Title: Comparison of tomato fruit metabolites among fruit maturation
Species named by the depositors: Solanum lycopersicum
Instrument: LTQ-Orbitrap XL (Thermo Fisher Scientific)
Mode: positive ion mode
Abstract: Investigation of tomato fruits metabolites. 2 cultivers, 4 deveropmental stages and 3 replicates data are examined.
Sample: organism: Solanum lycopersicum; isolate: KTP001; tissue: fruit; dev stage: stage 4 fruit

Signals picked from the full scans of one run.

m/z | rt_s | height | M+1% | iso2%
195.088 | 5885 | 6.9e4 | - | -
140.951 | 5885 | 4.1e4 | - | -
172.956 | 5887 | 1.6e5 | - | -
174.953 | 5887 | 6.3e4 | - | -
131.930 | 5887 | 4.5e4 | - | -
110.020 | 5889 | 4.7e5 | - | -
607.265 | 5889 | 1.5e5 | 37 | -
249.939 | 5889 | 9.3e4 | - | -
111.968 | 5889 | 5.1e4 | - | -
275.938 | 5889 | 4.4e4 | - | -
132.004 | 5890 | 4.7e5 | 6 | -
327.136 | 5890 | 6.0e4 | - | -
247.943 | 5892 | 7.6e4 | - | -
199.306 | 5892 | 5.0e4 | - | -
577.996 | 5892 | 4.4e4 | - | -
577.940 | 5892 | 4.4e4 | - | -
199.975 | 5892 | 4.3e4 | - | -
122.964 | 5894 | 5.2e5 | - | -
199.308 | 5894 | 8.0e4 | - | -
327.144 | 5894 | 6.1e4 | - | -
235.175 | 5894 | 5.1e4 | - | -
192.061 | 5894 | 5.0e4 | - | -
171.035 | 5902 | 5.9e4 | - | -
577.798 | 5902 | 4.0e4 | - | -
150.014 | 5904 | 8.5e4 | - | -
327.130 | 5904 | 5.8e4 | - | -
173.030 | 5906 | 1.0e5 | - | -
327.116 | 5906 | 4.2e4 | - | -
200.996 | 5908 | 6.1e4 | - | -
130.050 | 5909 | 4.0e5 | - | -
130.008 | 5909 | 2.0e5 | - | -
199.310 | 5909 | 7.3e4 | - | -
578.107 | 5909 | 5.4e4 | - | -
578.031 | 5909 | 4.2e4 | - | -
176.013 | 5911 | 9.3e4 | - | -
578.208 | 5911 | 4.9e4 | - | -
578.235 | 5911 | 4.9e4 | - | -
327.120 | 5913 | 6.2e4 | - | -
178.086 | 5913 | 5.2e4 | - | -
578.138 | 5913 | 4.6e4 | - | -
